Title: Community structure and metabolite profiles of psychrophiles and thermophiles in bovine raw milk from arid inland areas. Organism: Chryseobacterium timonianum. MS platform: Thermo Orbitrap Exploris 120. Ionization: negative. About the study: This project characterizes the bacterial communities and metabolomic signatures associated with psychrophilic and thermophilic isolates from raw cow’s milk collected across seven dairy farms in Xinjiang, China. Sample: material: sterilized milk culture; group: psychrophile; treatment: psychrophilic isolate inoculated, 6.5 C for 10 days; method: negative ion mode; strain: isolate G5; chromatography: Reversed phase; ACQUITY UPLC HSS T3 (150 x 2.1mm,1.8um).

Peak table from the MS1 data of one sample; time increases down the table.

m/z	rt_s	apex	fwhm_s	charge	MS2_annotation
709.164	375	6.3e6	4	1
699.135	375	3.7e5	4	1
401.131	376	8.4e5	29	-
959.184	376	3.0e5	3	1
557.337	377	2.1e5	2	1
297.244	377	1.7e6	3	1
489.278	377	2.9e5	2	1
666.061	377	5.2e5	2	1
678.136	377	5.1e5	3	1
402.132	377	2.4e5	27	-
661.146	377	4.3e6	2	1
116.929	377	2.1e6	3	-
873.206	377	3.5e5	3	1
271.228	377	2.8e5	4	1
733.076	377	2.0e5	3	1
448.138	378	9.0e5	29	-
134.895	378	3.1e6	3	-
790.169	378	8.7e5	14	-
873.101	378	6.7e5	3	1
144.924	378	6.2e5	56	-
773.176	378	6.4e6	4	1
845.106	378	5.0e5	3	1
763.147	378	4.1e5	3	1
447.137	379	2.8e6	28	-
134.895	379	3.1e6	3	-
617.385	379	4.5e5	3	1
317.212	380	3.4e5	2	1
715.130	380	2.1e5	2	-
797.089	380	1.9e5	3	1
725.159	380	2.9e6	2	1
449.134	380	4.5e5	27	-
742.149	380	3.7e5	2	1
830.954	380	2.0e5	2	1
116.929	381	2.1e6	3	-
827.159	381	3.2e5	3	1
937.114	381	6.3e5	4	1
909.119	381	3.8e5	4	1
293.212	381	2.1e5	3	1
789.171	382	2.0e6	3	-
535.133	382	4.3e5	3	1
806.162	382	2.8e5	2	1
327.112	383	5.5e5	26	-
297.244	383	4.2e6	3	1
489.253	383	2.5e5	28	-
647.396	384	2.4e6	2	1	C40H55O7-
743.386	384	2.0e5	3	1
116.929	384	2.2e6	7	-
524.094	384	5.8e5	42	-
321.244	384	3.7e5	2	1
953.109	384	1.9e5	3	1
853.183	384	1.7e6	3	1
583.011	384	2.8e5	3	-
870.174	385	2.1e5	2	1
599.146	385	5.2e5	3	1
479.225	385	2.3e5	15	-
489.278	385	2.0e5	2	1
339.218	385	4.3e5	3	1
223.028	385	3.6e5	5	-
581.013	385	3.5e5	3	1
917.196	386	1.3e6	3	-
937.217	386	3.5e5	5	1
934.186	386	2.1e5	2	1
587.126	387	2.5e5	49	-
699.485	387	2.2e5	8	-
221.155	387	8.8e5	3	1
663.158	387	5.3e5	2	1
297.207	387	4.8e5	2	1	C17H29O4-
134.895	387	3.5e6	7	-
981.208	388	8.5e5	2	-
645.027	388	6.7e5	2	1
507.104	388	6.2e5	36	1
419.051	388	2.9e5	2	1
373.045	388	2.7e5	2	1
647.092	388	2.7e5	47	1
837.188	388	5.0e6	8	1
709.512	388	2.2e5	6	1
727.170	389	4.2e5	2	1
891.172	389	2.9e5	5	1
973.131	390	3.5e5	6	1
901.201	390	5.7e6	6	1
789.171	390	1.3e6	4	-
709.040	390	4.5e5	2	1
100.135	390	2.8e5	6	-
791.181	391	3.5e5	3	1
233.155	391	2.7e6	2	1
281.249	391	4.4e5	86	-
564.345	391	2.4e5	21	-
471.348	391	3.5e5	3	1
965.213	392	5.4e6	6	1
853.183	392	1.4e6	4	-
955.183	392	3.0e5	5	-
107.248	392	2.5e5	6	-
116.929	392	2.2e6	4	-
327.291	392	1.9e5	11	-
247.171	392	8.5e5	2	1
271.228	392	2.3e5	5	-
773.054	392	2.1e5	3	-
934.186	392	1.9e5	3	1
295.228	393	3.9e6	3	1
917.196	393	1.6e6	3	1
